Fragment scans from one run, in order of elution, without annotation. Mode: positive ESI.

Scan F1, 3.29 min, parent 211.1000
strong (>30%): 211.1004
medium (5-30%): 86.0784
weak (<5%): 114.0685 183.1104 98.0384 181.0394 95.0648 193.0921 138.1013 145.9708

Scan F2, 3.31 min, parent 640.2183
strong (>30%): 287.0936 326.1431 192.0367 412.1161 211.1022 315.0822 183.1127 220.0268 360.1202
medium (5-30%): 413.1172

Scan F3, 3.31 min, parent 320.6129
strong (>30%): 287.0951 192.0390 315.0829 116.0466
medium (5-30%): 86.0750 220.0272 166.0212 291.1122 146.0408 208.1038

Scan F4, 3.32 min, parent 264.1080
strong (>30%): 166.0532 120.0578 121.0639
medium (5-30%): 241.0500 99.0610 179.9625 218.0850 147.0902 157.1177 165.9689

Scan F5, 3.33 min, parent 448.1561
strong (>30%): 120.0569
medium (5-30%): 420.1062 421.1084 299.0659 216.0530 206.0757 402.1017 374.1075 217.0576 169.0450

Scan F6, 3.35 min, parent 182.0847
strong (>30%): 182.0858 136.0862
medium (5-30%): 159.9355 90.9279 80.0349 159.0203 165.0950 177.9459 177.9747 94.0479

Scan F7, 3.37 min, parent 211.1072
strong (>30%): 211.1091
medium (5-30%): 86.0819
weak (<5%): 98.0437 154.0489 183.1207 169.0478 114.0733 98.0328 170.0518 193.0390

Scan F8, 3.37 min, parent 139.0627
strong (>30%): 139.0630 121.0516
medium (5-30%): 109.0560 80.0353 95.0519 110.0627 93.0555 91.0399 108.0492 96.0498

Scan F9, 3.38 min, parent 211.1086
strong (>30%): 211.1097
medium (5-30%): 86.0823 169.0485 193.0432 154.0485
weak (<5%): 183.1170 138.1054 98.0449 196.0297 140.0289

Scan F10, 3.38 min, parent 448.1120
strong (>30%): 448.1117 420.1230 169.0452
medium (5-30%): 188.0369 206.0863 216.0627 215.0453 130.0451 229.0563 170.0686

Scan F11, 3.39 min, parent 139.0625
strong (>30%): 139.0621 121.0533 110.0637
medium (5-30%): 108.0541 83.0336

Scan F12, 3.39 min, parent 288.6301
strong (>30%): 110.0519 116.0522 251.1095 177.0329 223.1178
medium (5-30%): 178.1073 206.0936 244.0995 252.0975 178.0845

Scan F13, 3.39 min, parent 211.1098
strong (>30%): 211.1098
medium (5-30%): 86.0821 183.1195 169.0476
weak (<5%): 154.0437 138.1044 114.0729 98.0480 143.9867 209.1030

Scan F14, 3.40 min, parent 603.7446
strong (>30%): 230.0764 344.1250 136.0537 154.0985 583.2282
medium (5-30%): 365.1540 227.0664 337.1685 455.1903 281.1416

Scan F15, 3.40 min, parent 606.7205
strong (>30%): 230.0761 136.0533 344.1254
medium (5-30%): 154.0977 217.0988 155.0557 583.2319 365.1583 594.2201 245.0904

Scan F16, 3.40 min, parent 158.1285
strong (>30%): 158.1263
medium (5-30%): 102.0732 115.9425 139.0892 116.0283 130.0732 151.9492
weak (<5%): 86.0811 148.9390

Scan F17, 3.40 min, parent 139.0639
strong (>30%): 139.0649 121.0535
medium (5-30%): 122.0521 110.0456 111.9400 120.0183

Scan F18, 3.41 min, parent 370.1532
strong (>30%): 273.0924 178.0342 301.0822 229.1213 206.0237
medium (5-30%): 274.0958 183.1197 86.0827 211.1139 160.0234

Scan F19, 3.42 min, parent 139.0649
strong (>30%): 139.0638 121.0583
medium (5-30%): 77.0266 110.0468 116.9693 97.0076 111.0912 122.0382 94.0511

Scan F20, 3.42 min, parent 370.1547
strong (>30%): 273.0942 301.0842 229.1210 178.0337 206.0251
medium (5-30%): 183.1219 86.0835 274.0975 302.0879 160.0271

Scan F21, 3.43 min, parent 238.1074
strong (>30%): 238.1099 178.0966
medium (5-30%): 148.0536 179.0944 136.0914 192.1319 149.0608 122.0810 123.9907 180.9617

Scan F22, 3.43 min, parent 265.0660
strong (>30%): 265.0645
medium (5-30%): 84.0316 84.0688 152.0705 133.0435 219.1008 153.0323 147.0745 177.0322 222.0435

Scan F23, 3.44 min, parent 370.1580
strong (>30%): 273.0961 229.1223 301.0897 178.0347
medium (5-30%): 206.0279 274.0987 211.1144 183.1211 86.0846 302.0956

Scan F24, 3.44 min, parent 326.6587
strong (>30%): 244.0914 169.1068 147.0550
medium (5-30%): 185.1360 225.0720 281.1181 86.0867 310.1653 292.0711 302.0099

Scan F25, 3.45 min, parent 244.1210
strong (>30%): 198.1239 85.0526 86.0873 132.0865 120.0666 154.0505 113.0439
medium (5-30%): 153.0521 236.7577 202.9326

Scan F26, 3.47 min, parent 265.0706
strong (>30%): 265.0704
medium (5-30%): 196.0601 194.0950 210.0520 167.0489 193.0214 193.0541 176.0392 229.0650 163.0594

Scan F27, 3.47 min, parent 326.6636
strong (>30%): 244.0964 197.1064 213.1303
medium (5-30%): 147.0552 176.0042 325.0796 130.0329 185.1380 227.0719 169.1075

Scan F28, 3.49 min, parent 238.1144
strong (>30%): 238.1105 178.0991
medium (5-30%): 224.0482 192.1168 162.0729 106.0502 136.0731 148.0612 178.0419 179.1005

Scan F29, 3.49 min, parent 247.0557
strong (>30%): 247.0563
medium (5-30%): 219.0634 218.0596 130.0081 149.9858 166.0374
weak (<5%): 212.9855 110.0487 99.0352 152.0361

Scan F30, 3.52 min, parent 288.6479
strong (>30%): 116.0580 110.0561
medium (5-30%): 242.2220 88.0651 223.1319 178.1030 255.9904 86.0849 251.1264 172.0677

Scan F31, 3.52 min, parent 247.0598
strong (>30%): 247.0577
medium (5-30%): 159.0770 124.0717 201.1212 173.1007 218.9192 154.0599 235.0521 219.0622 220.1073

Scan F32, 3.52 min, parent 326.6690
strong (>30%): 244.1013 185.1447 245.1184
medium (5-30%): 169.1110 147.0572 227.0758 86.0910 166.0621 299.1423 102.0406

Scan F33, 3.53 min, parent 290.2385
strong (>30%): 290.2353 116.0588 251.1236 242.2269
medium (5-30%): 110.0577 251.1047 161.0891 173.0688 111.0599 252.1317

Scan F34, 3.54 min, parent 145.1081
strong (>30%): 145.1087 89.0515
medium (5-30%): 103.0659 121.9524 97.0533 118.0588 107.0580
weak (<5%): 83.0418 109.0924 101.0504

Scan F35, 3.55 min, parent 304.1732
strong (>30%): 304.1722
medium (5-30%): 248.1216 261.1233 205.0650 208.1243 176.0618 232.0793 165.0734 204.0555 97.9963

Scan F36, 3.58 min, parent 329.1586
strong (>30%): 329.1573 148.0635 208.0793
medium (5-30%): 94.0196 149.0652
weak (<5%): 167.0350 120.0344 143.1050 244.1058 209.0551

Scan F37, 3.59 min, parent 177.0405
strong (>30%): 149.0115
medium (5-30%): 121.0176 150.0153 167.0187
weak (<5%): 148.1811 93.0404

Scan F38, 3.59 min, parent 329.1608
strong (>30%): 208.0805 329.1614 148.0644
medium (5-30%): 209.0870 149.0087 245.1192 149.0693 124.0787
weak (<5%): 197.1227 284.1587

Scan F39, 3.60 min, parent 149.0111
strong (>30%): 149.0110
medium (5-30%): 121.0197
weak (<5%): 120.0681 105.0609 122.9031

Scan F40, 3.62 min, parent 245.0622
strong (>30%): 245.0619
weak (<5%): 120.0716 172.0917 83.0793 211.1195 120.0079 243.0356 202.0697 118.0770 187.9989

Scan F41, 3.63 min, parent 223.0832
strong (>30%): 149.0145 177.0437
medium (5-30%): 150.0174 121.0186
weak (<5%): 178.0467 167.0227

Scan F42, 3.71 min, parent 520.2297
strong (>30%): 520.2324 463.6908
medium (5-30%): 464.1865 464.6954 86.0925 137.0772 337.2171 217.0480 136.0689 229.0370

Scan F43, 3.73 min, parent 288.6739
strong (>30%): 110.0681
medium (5-30%): 129.0687 223.1492 116.0669 178.1311 257.0927 90.9738 214.1588 86.0931 193.1366

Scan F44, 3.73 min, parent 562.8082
strong (>30%): 344.1740 171.1452 120.0764 455.2589 245.1122 199.1339 227.0937 86.0952 229.1512 292.1591

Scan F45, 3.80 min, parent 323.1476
strong (>30%): 323.1483
medium (5-30%): 155.0631 176.0811 185.1628 280.2578 84.9608 226.0841 317.1084 120.0814 123.0421

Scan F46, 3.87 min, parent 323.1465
strong (>30%): 323.1481
medium (5-30%): 251.1144 244.1357 137.0973 158.0599 163.1023 167.0730 120.0822 178.1083 321.2567

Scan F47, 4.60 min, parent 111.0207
strong (>30%): 106.0141 97.0094 97.0283 87.0044 107.0133 88.0039 109.0209
medium (5-30%): 96.0095 88.0215 89.0025

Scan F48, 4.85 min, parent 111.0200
strong (>30%): 97.0099 106.0145
medium (5-30%): 87.0041 88.0037 98.0099 96.0096 107.0094 89.0063 111.0201 99.9627

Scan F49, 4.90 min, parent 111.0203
strong (>30%): 97.0097 88.0034
medium (5-30%): 106.0135 107.0115 87.0073 96.0095 98.0076 97.0289 88.0193 79.9995

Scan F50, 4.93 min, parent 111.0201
strong (>30%): 97.0098 106.0133 87.0047
medium (5-30%): 88.0036 79.0013 96.0115 98.0057 105.0185 88.0235 111.0192

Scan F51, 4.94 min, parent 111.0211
strong (>30%): 97.0084 106.0147
medium (5-30%): 88.0026 79.0002 100.0107 107.0155 109.0172 87.0018 98.0057 99.0124

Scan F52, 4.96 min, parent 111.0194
strong (>30%): 97.0107 106.0137
medium (5-30%): 88.0047 98.0092 107.0107 97.0282 96.0101 87.0101 79.0002 109.0237

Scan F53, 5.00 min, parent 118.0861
strong (>30%): 118.0859
weak (<5%): 116.1559

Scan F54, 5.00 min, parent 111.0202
strong (>30%): 97.0092 106.0146
medium (5-30%): 88.0055 107.0129 89.0008 78.9993 87.0054 109.0198
weak (<5%): 102.9536 96.0120

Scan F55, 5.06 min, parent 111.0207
strong (>30%): 106.0153 97.0078
medium (5-30%): 88.0058 87.0031 107.0114 96.0087 107.0277 105.0143 98.0066 100.0129

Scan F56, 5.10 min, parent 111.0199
strong (>30%): 97.0094 106.0135
medium (5-30%): 87.0029 88.0035 96.0105 107.0135 98.0067 93.0409
weak (<5%): 78.9987 89.0086

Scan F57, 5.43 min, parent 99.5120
strong (>30%): 97.0093
medium (5-30%): 96.0089 88.0204 87.9993 98.0067 89.9500

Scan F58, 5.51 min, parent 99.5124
strong (>30%): 97.0087
medium (5-30%): 88.0042 97.0293 74.9384 97.1271

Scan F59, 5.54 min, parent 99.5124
strong (>30%): 97.0095
medium (5-30%): 98.0065 86.0194 79.0155 74.9367 88.0211 88.0049

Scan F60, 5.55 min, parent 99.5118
strong (>30%): 97.0098 88.0235
medium (5-30%): 98.0062 83.9962

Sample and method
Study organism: Escherichia coli
Instrument: maXis 4G
This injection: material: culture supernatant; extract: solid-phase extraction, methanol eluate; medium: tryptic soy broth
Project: AMG Bloom Attack
